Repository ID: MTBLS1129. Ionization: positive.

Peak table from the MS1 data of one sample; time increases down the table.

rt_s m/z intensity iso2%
489 651.566 2.5e4 -
489 700.489 2.1e4 -
489 818.599 1.6e4 -
489 437.195 1.5e4 -
489 820.519 1.4e4 20
489 301.074 1.4e4 -
489 739.563 1.2e4 -
489 638.451 1.2e4 -
489 499.220 1.1e4 -
489 792.582 1.1e4 -
489 247.241 1.1e4 -
489 563.233 9.9e3 -
489 563.427 9.3e3 -
489 794.508 9.1e3 -
489 765.502 7.9e3 -
489 816.579 7.9e3 -
489 713.444 7.8e3 -
489 283.265 7.3e3 -
489 745.481 6.8e3 22
489 136.021 6.7e3 -
489 741.550 6.6e3 -
489 463.340 6.0e3 -
489 812.552 1.5e4 -
489 483.472 1.2e4 -
489 465.238 9.7e3 -
489 236.070 7.3e3 -
489 463.202 6.7e3 -
489 630.447 6.0e3 -
489 880.580 5.7e3 -
489 701.557 2.5e4 -
489 313.273 1.4e4 -
489 846.523 1.0e4 -
489 183.042 6.2e3 -
489 509.268 5.8e3 -
490 359.240 9.1e3 -
490 677.567 6.3e3 -
490 720.629 5.9e3 -
490 421.271 4.3e4 5
490 719.627 1.4e4 17
490 512.503 1.3e4 -
491 612.435 3.0e4 9
491 613.437 9.2e3 -
491 365.303 2.7e4 -
491 433.270 1.8e4 -
492 590.454 1.4e4 -
492 217.104 8.8e3 -
492 494.563 1.1e4 -
492 601.439 6.0e3 -
493 310.311 3.1e4 -
493 351.288 1.3e4 -
493 199.188 9.2e3 -
493 474.300 2.3e4 -
493 762.589 5.7e3 -
493 451.317 4.3e4 -
493 284.295 4.0e4 -
494 197.173 2.4e4 -
494 579.429 7.4e3 -
494 383.204 1.6e4 -
494 503.371 1.0e4 -
494 357.138 8.5e3 -
494 581.906 5.8e3 -
494 217.107 9.3e3 -
495 559.892 6.6e3 -
495 557.414 1.0e4 -
495 560.399 7.9e3 -
495 802.523 6.7e3 -
496 354.285 7.5e3 -
496 535.401 1.0e4 -
496 537.878 9.0e3 -
497 431.313 2.2e4 -
497 409.329 7.9e3 -
497 194.154 1.9e4 -
497 445.362 8.9e3 -
497 516.380 8.1e3 -
497 515.865 8.0e3 -
497 513.389 9.3e3 -
497 463.378 8.9e3 -
497 336.326 5.7e3 -
498 229.142 9.7e3 -
498 491.373 7.5e3 -
499 493.851 7.2e3 -
499 236.070 7.0e3 -
499 472.360 7.8e3 -
500 217.107 1.1e4 -
500 247.167 5.8e3 -
500 428.336 7.9e3 -
501 217.104 1.2e4 -
501 752.530 1.1e4 -
501 780.553 9.9e3 -
502 236.073 7.3e3 -
502 312.092 6.5e3 -
502 341.304 2.9e4 -
502 538.341 6.9e3 -
502 425.215 1.5e4 -
503 685.434 2.9e4 10
503 633.151 1.6e4 47
503 371.102 7.8e3 -
503 355.069 7.2e3 -
503 664.461 2.8e4 -
504 663.454 3.7e4 -
504 149.082 5.8e3 -
504 522.597 1.3e4 -
504 236.070 7.5e3 -
505 217.107 1.2e4 -
505 419.354 6.7e3 -
506 708.508 3.8e4 -
506 406.266 7.6e3 -
507 776.582 6.6e3 -
508 732.560 1.3e4 -
508 737.516 6.7e3 -
508 567.379 1.2e4 10
509 688.534 1.9e4 11
509 217.104 1.2e4 -
509 693.489 1.1e4 10
509 220.023 6.3e3 -
510 644.508 2.3e4 8
510 649.463 1.9e4 10
510 236.073 6.7e3 -
510 284.295 2.7e4 -
510 209.199 2.0e4 -
510 312.325 1.3e4 -
510 167.993 7.6e3 -
511 605.438 3.2e4 -
511 600.481 2.5e4 -
511 561.412 4.0e4 6
511 517.386 3.2e4 5
511 556.457 2.1e4 -
511 540.459 9.6e3 -
511 584.488 8.1e3 -
511 512.430 7.9e3 -
511 427.304 7.3e3 -
511 473.359 1.6e4 -
511 229.142 1.1e4 -
511 577.409 7.6e3 -
511 247.167 6.6e3 -
512 428.330 5.8e3 -
514 217.104 1.1e4 -
514 236.070 6.7e3 -
514 220.026 6.3e3 -
515 261.133 1.1e4 -
515 473.263 6.1e3 -
515 413.474 3.5e4 -
515 149.024 1.8e4 -
515 429.239 9.2e3 14
515 138.103 8.3e3 -
517 247.167 6.1e3 -
517 550.626 8.2e3 10
518 401.340 8.7e3 -
519 415.224 7.4e3 -
519 487.279 1.4e4 -
519 437.200 5.8e3 -
520 234.040 2.3e4 -
520 459.301 9.6e3 -
520 459.307 1.0e4 -
521 229.139 8.9e3 -
525 784.577 1.1e4 -
525 220.023 6.6e3 -
526 732.551 6.5e3 -
528 463.377 2.0e4 -
530 312.326 1.5e4 -
530 217.107 1.1e4 -
531 488.355 7.0e3 -
531 441.298 7.8e3 -
532 520.509 2.1e4 -
532 560.500 1.3e4 10
532 463.376 1.9e4 -
532 485.359 1.4e4 -
536 220.023 6.0e3 -
540 284.295 2.3e4 -
540 209.199 2.3e4 -
540 312.326 1.2e4 -
540 310.310 9.7e3 -
540 167.993 8.4e3 -
541 784.580 7.5e3 -
541 147.931 2.1e4 -
541 149.931 2.0e4 -
541 217.104 1.0e4 -
541 229.139 7.2e3 -
542 149.082 5.8e3 -
546 759.569 8.0e3 -
550 758.566 1.7e4 -
551 780.547 1.0e4 -
553 217.104 1.0e4 -
563 217.104 1.0e4 -
563 229.142 7.4e3 -
565 217.107 1.1e4 -
566 220.023 5.8e3 -
566 429.372 4.5e4 4
568 217.104 1.2e4 -
570 209.200 1.9e4 -
570 332.331 1.7e4 -
570 310.310 8.5e3 -
570 316.931 8.1e3 -
570 140.998 7.9e3 -
571 220.023 5.9e3 -
571 229.139 8.6e3 -
572 229.142 9.4e3 -
574 217.104 1.3e4 -
578 229.142 8.6e3 -
578 576.409 6.1e3 -
